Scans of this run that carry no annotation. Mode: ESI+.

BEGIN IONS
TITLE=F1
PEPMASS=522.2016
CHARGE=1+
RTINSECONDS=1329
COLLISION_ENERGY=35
255.9883 5
288.8530 3
298.0963 3
311.2087 5
324.3920 7
325.1014 46
354.0226 2
384.9018 2
393.1644 3
431.4422 5
485.3719 7
486.7134 100
487.5193 3
502.0102 3
504.1152 16
504.8666 36
514.4562 6
END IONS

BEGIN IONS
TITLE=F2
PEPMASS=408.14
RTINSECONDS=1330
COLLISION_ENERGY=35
243.0529 3
261.1014 100
308.1666 5
333.2199 9
390.3672 3
END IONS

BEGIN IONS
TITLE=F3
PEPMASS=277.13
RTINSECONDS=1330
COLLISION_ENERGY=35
110.0332 10
137.8186 3
156.0714 7
192.0536 7
210.1158 3
215.1980 9
231.1102 79
235.2702 9
259.1492 100
END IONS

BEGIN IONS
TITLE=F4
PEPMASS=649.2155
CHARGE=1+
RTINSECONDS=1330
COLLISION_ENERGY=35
529.3082 100
551.3726 49
602.9178 77
END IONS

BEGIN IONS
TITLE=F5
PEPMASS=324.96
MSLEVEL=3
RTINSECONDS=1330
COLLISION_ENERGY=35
126.8333 26
144.2977 34
145.0216 41
162.8273 100
271.0934 40
288.9214 74
311.3888 7
END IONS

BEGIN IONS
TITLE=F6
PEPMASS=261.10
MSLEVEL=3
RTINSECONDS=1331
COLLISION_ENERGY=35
157.9133 2
216.9838 2
243.1238 100
END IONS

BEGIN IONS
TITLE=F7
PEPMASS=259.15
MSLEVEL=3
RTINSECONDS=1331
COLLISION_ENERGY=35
192.0793 16
195.2371 2
215.2110 54
231.1687 100
END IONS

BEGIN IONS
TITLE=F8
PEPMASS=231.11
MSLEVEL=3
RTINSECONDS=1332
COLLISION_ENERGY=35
149.1232 8
160.0743 40
171.9336 7
186.1382 2
202.9733 3
204.1104 2
213.0824 88
214.0653 100
END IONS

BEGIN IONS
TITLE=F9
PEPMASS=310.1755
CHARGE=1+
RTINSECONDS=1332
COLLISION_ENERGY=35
116.0081 6
117.1059 3
125.8550 21
126.8947 9
167.1402 4
194.9641 46
195.9685 53
213.0711 82
214.0733 100
293.0534 3
END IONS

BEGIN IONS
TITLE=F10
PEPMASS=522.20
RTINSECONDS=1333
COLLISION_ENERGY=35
180.0953 2
325.1023 55
351.7067 14
392.2428 9
449.9872 5
485.6579 6
486.7131 100
503.6081 3
504.7668 26
505.4234 5
512.7023 5
END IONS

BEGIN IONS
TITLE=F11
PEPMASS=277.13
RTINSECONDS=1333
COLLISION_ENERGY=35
109.9206 13
137.9158 5
156.0624 7
192.0117 4
210.0470 2
215.1290 8
231.1219 83
235.1853 10
259.0754 100
END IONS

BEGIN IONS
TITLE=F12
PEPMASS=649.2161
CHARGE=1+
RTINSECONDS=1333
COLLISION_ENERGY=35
184.9847 48
279.8515 37
307.2079 22
325.1617 29
487.0026 22
529.3860 39
551.0573 59
613.4225 100
END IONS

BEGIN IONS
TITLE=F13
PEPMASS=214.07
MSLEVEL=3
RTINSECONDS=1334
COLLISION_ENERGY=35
68.0127 3
69.8719 9
71.0686 48
116.0104 79
117.0427 100
END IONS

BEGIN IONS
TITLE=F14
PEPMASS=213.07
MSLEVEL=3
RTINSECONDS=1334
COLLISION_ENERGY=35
69.8635 29
115.9865 100
END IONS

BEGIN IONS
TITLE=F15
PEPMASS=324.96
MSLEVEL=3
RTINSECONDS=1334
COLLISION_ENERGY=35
126.8468 5
144.8671 31
163.0038 86
199.0531 13
252.5455 20
253.2244 3
271.0489 32
288.9814 100
307.0493 3
END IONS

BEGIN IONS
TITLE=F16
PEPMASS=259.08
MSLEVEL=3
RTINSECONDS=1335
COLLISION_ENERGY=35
192.1049 17
215.1636 48
231.0802 100
END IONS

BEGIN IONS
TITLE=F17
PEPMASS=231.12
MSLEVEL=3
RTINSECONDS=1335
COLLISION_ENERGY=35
160.0252 47
172.1009 5
185.9966 2
213.1601 100
214.2026 90
END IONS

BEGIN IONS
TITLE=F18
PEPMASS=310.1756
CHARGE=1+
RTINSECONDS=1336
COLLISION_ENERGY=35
115.9905 6
117.0132 4
195.0137 52
195.9699 57
213.0311 86
214.1246 100
292.9373 3
END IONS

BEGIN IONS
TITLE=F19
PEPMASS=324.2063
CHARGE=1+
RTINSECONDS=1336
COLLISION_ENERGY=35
212.0362 3
268.1063 100
END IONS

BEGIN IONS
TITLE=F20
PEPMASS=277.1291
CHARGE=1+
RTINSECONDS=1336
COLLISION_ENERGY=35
109.9582 15
137.9156 6
156.0415 10
192.0610 7
215.2008 9
231.1541 80
235.1575 6
259.1160 100
END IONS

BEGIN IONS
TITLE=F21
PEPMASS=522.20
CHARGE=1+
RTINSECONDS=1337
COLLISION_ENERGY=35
248.8922 4
324.9977 59
343.1342 16
349.0448 3
385.2637 9
386.2418 4
390.6621 2
403.0403 3
412.2275 2
430.3099 5
460.4229 9
476.6783 8
484.0778 3
487.3932 7
490.4481 4
504.7269 100
506.3322 5
512.9409 7
END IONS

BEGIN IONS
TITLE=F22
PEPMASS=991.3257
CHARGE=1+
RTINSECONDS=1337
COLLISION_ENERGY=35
735.2579 23
783.8987 26
853.0518 25
892.8507 100
954.5322 12
END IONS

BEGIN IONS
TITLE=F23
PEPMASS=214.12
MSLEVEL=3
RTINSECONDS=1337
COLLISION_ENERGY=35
69.9343 5
70.8484 20
115.9504 100
116.9731 95
END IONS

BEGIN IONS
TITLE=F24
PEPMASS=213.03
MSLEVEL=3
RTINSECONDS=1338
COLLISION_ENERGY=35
69.7650 26
115.9952 100
END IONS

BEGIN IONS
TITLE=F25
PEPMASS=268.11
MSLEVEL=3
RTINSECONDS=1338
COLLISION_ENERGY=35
212.0436 100
252.1229 6
END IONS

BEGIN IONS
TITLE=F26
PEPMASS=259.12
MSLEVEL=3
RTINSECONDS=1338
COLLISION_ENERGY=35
192.0296 14
215.1916 45
231.1497 100
241.1417 4
END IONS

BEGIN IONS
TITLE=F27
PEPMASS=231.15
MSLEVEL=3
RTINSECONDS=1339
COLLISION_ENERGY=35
148.8331 4
160.1203 39
172.1784 6
186.0567 6
213.1830 100
214.1679 79
END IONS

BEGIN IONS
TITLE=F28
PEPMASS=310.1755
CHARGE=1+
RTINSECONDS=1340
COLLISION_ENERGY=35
97.8925 2
115.9653 5
125.8334 16
167.1382 3
195.0154 50
213.0608 100
END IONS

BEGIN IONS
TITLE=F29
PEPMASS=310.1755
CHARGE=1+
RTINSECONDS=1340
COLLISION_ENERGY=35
97.9476 3
115.9268 7
116.9497 3
125.8827 20
126.9720 8
167.0891 3
168.0172 3
182.1480 3
194.9390 50
196.1039 49
213.0897 100
214.1299 99
END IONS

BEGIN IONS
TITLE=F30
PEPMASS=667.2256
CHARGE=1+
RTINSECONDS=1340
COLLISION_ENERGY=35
324.8242 3
423.4875 38
480.3038 7
486.6559 64
487.2893 26
576.5457 8
647.3080 11
648.2895 5
649.2280 20
650.3487 100
END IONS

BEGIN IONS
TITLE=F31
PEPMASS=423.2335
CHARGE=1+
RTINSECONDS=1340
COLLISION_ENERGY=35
245.8558 3
261.0836 3
310.3046 100
325.8734 5
330.2808 5
365.2300 5
END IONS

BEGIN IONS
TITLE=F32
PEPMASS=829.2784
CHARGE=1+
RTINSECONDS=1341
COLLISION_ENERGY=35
325.1566 34
486.9095 36
544.0605 36
547.0926 53
650.5755 55
681.6387 28
695.1108 18
730.9387 94
739.1790 43
748.0799 100
757.1656 34
779.7753 54
791.2636 20
800.9970 20
810.9916 33
END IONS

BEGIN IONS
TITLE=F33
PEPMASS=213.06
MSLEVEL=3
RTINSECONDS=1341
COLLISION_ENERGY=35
69.9286 28
115.9243 100
END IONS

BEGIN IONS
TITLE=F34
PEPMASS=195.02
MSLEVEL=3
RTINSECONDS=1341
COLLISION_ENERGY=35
98.0394 3
125.9048 100
151.2663 4
167.1203 7
END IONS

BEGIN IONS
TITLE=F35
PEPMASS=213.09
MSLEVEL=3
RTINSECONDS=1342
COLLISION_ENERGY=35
70.0399 27
115.9892 100
END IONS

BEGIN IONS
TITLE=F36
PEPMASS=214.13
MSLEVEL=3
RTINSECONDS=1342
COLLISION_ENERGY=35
69.9015 36
70.9775 17
115.9991 63
117.0193 100
END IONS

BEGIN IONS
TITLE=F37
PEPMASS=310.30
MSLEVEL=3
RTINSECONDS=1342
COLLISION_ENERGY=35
115.9197 4
126.0369 12
195.0998 36
213.1309 100
END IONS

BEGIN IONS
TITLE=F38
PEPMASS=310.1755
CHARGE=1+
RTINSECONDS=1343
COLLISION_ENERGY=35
97.8884 2
116.0097 5
125.8817 15
167.1048 4
195.0704 57
213.0711 100
END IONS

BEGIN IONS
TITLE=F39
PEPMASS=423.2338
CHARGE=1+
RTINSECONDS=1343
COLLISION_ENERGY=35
156.1502 3
285.0655 2
289.1274 2
310.2801 100
351.7146 13
374.4420 5
387.4542 4
388.4635 16
392.3723 4
405.0760 24
406.2043 5
END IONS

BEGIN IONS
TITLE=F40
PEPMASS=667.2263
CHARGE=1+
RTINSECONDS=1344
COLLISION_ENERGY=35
222.8006 20
246.8785 11
341.1479 8
452.2781 9
484.8342 12
486.9392 37
499.3092 25
502.7281 13
505.1528 7
649.0012 100
END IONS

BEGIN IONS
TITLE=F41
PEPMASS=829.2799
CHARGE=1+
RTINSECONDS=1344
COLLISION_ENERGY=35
325.0865 47
469.2970 62
470.3066 71
552.9087 30
679.3794 44
811.0652 100
END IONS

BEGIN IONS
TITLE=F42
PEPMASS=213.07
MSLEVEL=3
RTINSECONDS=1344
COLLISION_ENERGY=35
69.8421 28
115.9822 100
END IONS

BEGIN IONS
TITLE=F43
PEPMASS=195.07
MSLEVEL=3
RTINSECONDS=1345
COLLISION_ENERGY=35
97.7916 3
125.8882 100
150.9378 2
167.0620 8
END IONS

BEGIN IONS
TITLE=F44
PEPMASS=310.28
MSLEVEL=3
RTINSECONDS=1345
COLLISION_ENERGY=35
82.4478 5
126.0310 59
194.9927 58
213.1592 100
END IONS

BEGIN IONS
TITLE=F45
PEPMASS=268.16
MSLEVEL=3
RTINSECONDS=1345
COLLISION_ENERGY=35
212.0751 100
252.2035 7
END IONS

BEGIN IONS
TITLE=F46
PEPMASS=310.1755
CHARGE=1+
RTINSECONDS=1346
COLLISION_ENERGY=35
116.0210 6
125.8696 17
167.0605 3
195.0684 43
213.1375 100
END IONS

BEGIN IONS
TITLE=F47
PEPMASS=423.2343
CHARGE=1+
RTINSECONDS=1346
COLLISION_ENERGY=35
310.2394 100
377.3687 3
405.1100 4
405.9504 2
END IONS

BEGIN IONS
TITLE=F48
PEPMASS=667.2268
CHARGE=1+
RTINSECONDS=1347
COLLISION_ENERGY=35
325.0986 13
451.0045 4
460.1568 14
486.3732 26
486.9759 12
512.5125 30
520.1236 21
521.4714 3
623.9650 19
630.9255 13
635.0428 11
645.8277 8
647.8840 22
650.1823 100
END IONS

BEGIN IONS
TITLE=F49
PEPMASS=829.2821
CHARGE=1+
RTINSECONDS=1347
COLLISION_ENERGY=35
569.8720 23
648.9945 36
668.7455 100
706.9337 89
END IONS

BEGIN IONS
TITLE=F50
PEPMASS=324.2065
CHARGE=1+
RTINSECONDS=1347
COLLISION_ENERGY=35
212.0958 3
268.1969 100
END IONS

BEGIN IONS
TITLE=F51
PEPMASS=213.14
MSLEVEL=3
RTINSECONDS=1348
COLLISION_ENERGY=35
69.8564 20
115.9521 100
END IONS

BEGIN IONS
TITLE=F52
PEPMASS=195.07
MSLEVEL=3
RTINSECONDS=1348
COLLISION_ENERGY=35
97.8665 4
125.8772 100
151.1037 6
166.9622 6
END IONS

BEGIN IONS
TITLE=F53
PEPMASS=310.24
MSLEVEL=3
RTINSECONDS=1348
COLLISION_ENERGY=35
115.8768 4
125.9350 24
194.9685 40
213.1819 100
END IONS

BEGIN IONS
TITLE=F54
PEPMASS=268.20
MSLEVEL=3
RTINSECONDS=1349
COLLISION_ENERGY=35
212.0680 100
251.9833 6
END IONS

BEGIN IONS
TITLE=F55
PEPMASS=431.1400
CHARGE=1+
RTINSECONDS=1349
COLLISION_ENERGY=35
136.9313 100
298.2802 3
300.9976 4
302.0771 4
333.1698 5
350.9175 2
384.9878 8
406.4733 7
412.6845 11
413.4551 3
414.4331 4
419.8520 3
END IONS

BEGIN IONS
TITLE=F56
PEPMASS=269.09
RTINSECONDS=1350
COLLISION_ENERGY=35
110.0251 6
136.9666 100
159.0838 5
171.1410 6
173.1344 8
224.0124 3
227.2799 4
241.1410 11
251.1846 31
END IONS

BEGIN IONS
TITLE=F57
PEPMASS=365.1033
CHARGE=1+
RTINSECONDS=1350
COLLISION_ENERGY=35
109.1151 4
185.0438 43
202.9989 100
210.0588 5
231.0403 6
235.1391 4
248.9638 3
268.8711 3
305.0506 56
316.8367 5
324.0584 6
335.2878 7
346.6833 13
347.3206 41
END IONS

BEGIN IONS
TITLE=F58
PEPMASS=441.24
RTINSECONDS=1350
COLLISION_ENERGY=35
278.8004 6
310.1455 100
423.1177 12
END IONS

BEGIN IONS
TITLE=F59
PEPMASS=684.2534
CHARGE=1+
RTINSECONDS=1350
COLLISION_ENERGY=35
419.3625 11
429.0869 14
486.9303 45
522.9730 12
529.5826 10
536.8825 20
643.4950 100
666.4344 19
679.6543 25
END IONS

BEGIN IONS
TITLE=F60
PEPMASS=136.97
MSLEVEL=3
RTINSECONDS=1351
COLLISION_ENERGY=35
69.3211 100
END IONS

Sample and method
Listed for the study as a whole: food metagenome, blank sample
MS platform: LTQ-FT (Thermo Fisher Scientific)
Sample: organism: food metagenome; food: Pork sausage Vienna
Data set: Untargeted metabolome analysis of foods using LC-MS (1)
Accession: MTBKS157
